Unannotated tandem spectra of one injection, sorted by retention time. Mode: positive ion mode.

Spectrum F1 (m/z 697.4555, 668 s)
**INTENSE (> 20 %)** 575.5043,597.4880,639.4985,640.4958
**MODERATE (5–20 %)** 233.1873,282.2912,335.3211,415.2264,432.3400,433.3320,641.4869,664.6458,693.5103,695.6096

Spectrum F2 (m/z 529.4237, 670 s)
**INTENSE (> 20 %)** 497.3943,529.4200
**MODERATE (5–20 %)** 209.0856,235.1622,331.0789,497.5503,498.3993,499.4068
**FAINT (≤ 5 %)** 339.0232,477.8750,512.3491,516.4086,527.3174,527.4629

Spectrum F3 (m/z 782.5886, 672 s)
**INTENSE (> 20 %)** 184.0728,597.4919,695.5262,696.5333,709.5509,780.6120,782.5844
**MODERATE (5–20 %)** 444.3438,496.3202,502.3531,599.5010,697.5199,763.7396,779.5895

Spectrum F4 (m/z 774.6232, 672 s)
**INTENSE (> 20 %)** 772.5998,774.6212
**MODERATE (5–20 %)** 259.2486,260.1218,299.0609,320.1284,335.2185,355.0643,449.2747,614.5430,693.9836,725.5372,759.5511,771.5947

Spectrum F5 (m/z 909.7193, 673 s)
**INTENSE (> 20 %)** 611.4656,613.4816,907.6984,909.7164
**MODERATE (5–20 %)** 577.5176,578.5115,599.5381,612.4730,779.5759,852.6536,853.6803,905.5663,905.6353,906.6659

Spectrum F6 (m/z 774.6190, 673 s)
**INTENSE (> 20 %)** 774.6188
**MODERATE (5–20 %)** 231.2090,290.1063,339.2858,451.2664,459.3079,493.3493,561.3934,599.4917,755.5397,760.4559,770.5911,771.5508,772.5995

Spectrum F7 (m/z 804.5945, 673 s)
**INTENSE (> 20 %)** 804.5969
**MODERATE (5–20 %)** 335.2478,601.5251,692.4791,734.5688,802.5515
**FAINT (≤ 5 %)** 234.1523,524.2772,604.4543,619.4634,623.4978,632.4792,746.5557,801.5814

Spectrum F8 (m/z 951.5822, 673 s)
**INTENSE (> 20 %)** 623.2886,624.2916,639.2822,641.3080,677.2946,709.3211,710.3218,948.7027,949.7189,951.5757
**MODERATE (5–20 %)** 568.2710,678.2964,678.3326,893.6978

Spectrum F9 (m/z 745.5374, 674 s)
**INTENSE (> 20 %)** 201.1619,367.1873,377.3195,433.3064,466.3506,484.3564,505.3324,657.4517,658.4910,741.6414,742.5011,743.5093,743.5878,745.5470

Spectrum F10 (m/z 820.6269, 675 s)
**INTENSE (> 20 %)** 820.6212
**MODERATE (5–20 %)** 289.1579,308.9146,328.2932,338.2783,361.2300,521.4244,671.5182,758.5594,759.5980,760.5923,761.6140,817.5824,817.7868

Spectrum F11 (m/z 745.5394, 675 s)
**INTENSE (> 20 %)** 335.2218,433.3064,434.3115,657.4615,745.5360
**MODERATE (5–20 %)** 201.1660,484.3548,498.3772,505.3348,524.3068,657.4338,742.5214,742.5935,743.5186

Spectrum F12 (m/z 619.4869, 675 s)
**INTENSE (> 20 %)** 617.4712,619.4896
**MODERATE (5–20 %)** 211.0485,211.0951,293.3356,323.2539,405.3307,505.3513,507.3645,559.5167,562.5060,573.4528,616.5931,617.5637

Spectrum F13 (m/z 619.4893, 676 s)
**INTENSE (> 20 %)** 211.0954,617.4723,619.4809
**MODERATE (5–20 %)** 189.0085,335.2500,343.2044,365.2483,480.6649,507.3725,559.3027,571.4952,617.2621,617.4133,617.5597

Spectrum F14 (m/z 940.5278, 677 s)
**INTENSE (> 20 %)** 661.2285,662.2284,697.2612,936.5907,937.5839,937.7340,938.5791,938.7540,940.5261
**MODERATE (5–20 %)** 599.4996,663.2300,770.5878,921.5168,936.7454

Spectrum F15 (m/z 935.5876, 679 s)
**INTENSE (> 20 %)** 935.5882
**MODERATE (5–20 %)** 655.2803,805.5967,806.6006,931.6965,932.7216,933.5961,933.7059
**FAINT (≤ 5 %)** 219.2224,589.2266,607.2646,661.2231,917.7444,932.7797

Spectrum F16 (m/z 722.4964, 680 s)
**INTENSE (> 20 %)** 495.2663,551.3270,552.3317,607.3914,608.3938,685.4339
**MODERATE (5–20 %)** 439.2004,496.2703,553.3405,663.4548,664.4595
**FAINT (≤ 5 %)** 497.2719,609.3937,686.4358

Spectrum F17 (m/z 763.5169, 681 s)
**INTENSE (> 20 %)** 498.3796,499.3799,760.6055,761.6121
**MODERATE (5–20 %)** 236.1495,480.3750,495.2695,502.4204,551.3313,607.3873,664.3234,665.3205,666.3157,673.5416

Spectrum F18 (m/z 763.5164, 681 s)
**INTENSE (> 20 %)** 480.3654,498.3769,499.3788,760.6104,761.6074
**MODERATE (5–20 %)** 236.1501,500.3792,502.4054,607.3934,608.3934,664.3363,665.3289,666.3171,673.5502

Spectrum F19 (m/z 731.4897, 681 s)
**INTENSE (> 20 %)** 474.3800,686.4323,687.4398
**MODERATE (5–20 %)** 236.1448,472.3622,475.3818,479.3406,551.3230,607.3995,647.4205,649.4221,663.5715,685.4346,688.4447

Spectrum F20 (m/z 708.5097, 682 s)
**INTENSE (> 20 %)** 495.2732,551.3279,552.3320,607.3913,608.3911
**MODERATE (5–20 %)** 456.3682,474.3821,475.3813,496.2683,498.3843,553.3381,609.4048,663.4545,664.4695

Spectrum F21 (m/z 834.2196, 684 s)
**INTENSE (> 20 %)** 223.0606,225.0448,299.0638,355.0685,356.0725,357.0677,359.0263,360.0290,415.0389,429.0921
**MODERATE (5–20 %)** 281.0526,283.0531,300.0645,832.6084

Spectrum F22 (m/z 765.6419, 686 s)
**INTENSE (> 20 %)** 498.3765,499.3837,500.3925,501.3885,502.4101,761.6118,762.6215,763.6236,765.6458
**MODERATE (5–20 %)** 236.1481,480.3716,481.3763,482.3790,503.4123

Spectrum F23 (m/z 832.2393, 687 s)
**INTENSE (> 20 %)** 239.0958,281.0529,285.0113,299.0571,300.0614,355.0711,356.0710,357.0661,359.0376,415.0359
**MODERATE (5–20 %)** 221.0806,361.0236,417.0391,828.7003

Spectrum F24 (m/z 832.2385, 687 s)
**INTENSE (> 20 %)** 221.0819,239.1018,299.0659,355.0681,356.0750,357.0687,359.0291,360.0319
**MODERATE (5–20 %)** 281.0505,285.0128,337.2021,416.0315,429.0876,829.6840

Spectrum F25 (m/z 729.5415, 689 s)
**INTENSE (> 20 %)** 319.2160,433.3069,474.3892,496.3619,685.4301,727.4919,729.5390
**MODERATE (5–20 %)** 337.1745,373.3124,434.3178,448.3120,599.4934,643.4876,727.5708

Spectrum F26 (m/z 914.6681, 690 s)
**INTENSE (> 20 %)** 557.2111,558.2136,911.7261,912.6644,914.6612
**MODERATE (5–20 %)** 311.1155,505.2708,559.2250,633.2324,634.2336,910.7145,911.5255,912.5323,912.7375

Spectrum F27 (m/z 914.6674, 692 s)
**INTENSE (> 20 %)** 912.6533,914.6694
**MODERATE (5–20 %)** 311.1126,448.2165,557.2473,558.2172,634.2268,910.7086,911.6740,911.7347,912.7264
**FAINT (≤ 5 %)** 377.2303,557.2137,633.4559

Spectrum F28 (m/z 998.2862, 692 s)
**INTENSE (> 20 %)** 223.0620,299.0623,355.0688,356.0720,359.0263,371.0995,373.0883,429.0860
**MODERATE (5–20 %)** 285.0063,341.0206,357.0677,415.0286,430.0938,431.0836

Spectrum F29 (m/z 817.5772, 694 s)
**INTENSE (> 20 %)** 295.0829,758.5928,817.5789
**MODERATE (5–20 %)** 203.0756,221.0898,313.0911,369.1508,671.5286,672.5364,707.4697,759.5848,760.5936,815.6328,815.7057

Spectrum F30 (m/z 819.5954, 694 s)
**INTENSE (> 20 %)** 817.5817,819.5976
**MODERATE (5–20 %)** 684.5817,706.4604,815.7075
**FAINT (≤ 5 %)** 209.1781,307.0528,439.3699,694.5954,706.5212,707.4760,735.5558,759.5954,816.6702

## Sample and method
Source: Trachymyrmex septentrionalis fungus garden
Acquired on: maXis
Study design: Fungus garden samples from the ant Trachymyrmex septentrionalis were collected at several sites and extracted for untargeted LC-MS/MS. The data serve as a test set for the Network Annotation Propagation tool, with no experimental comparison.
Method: C18 reversed phase, ESI, maXis Q-TOF
Material: fungus garden
Extract: dichloromethane/methanol
Data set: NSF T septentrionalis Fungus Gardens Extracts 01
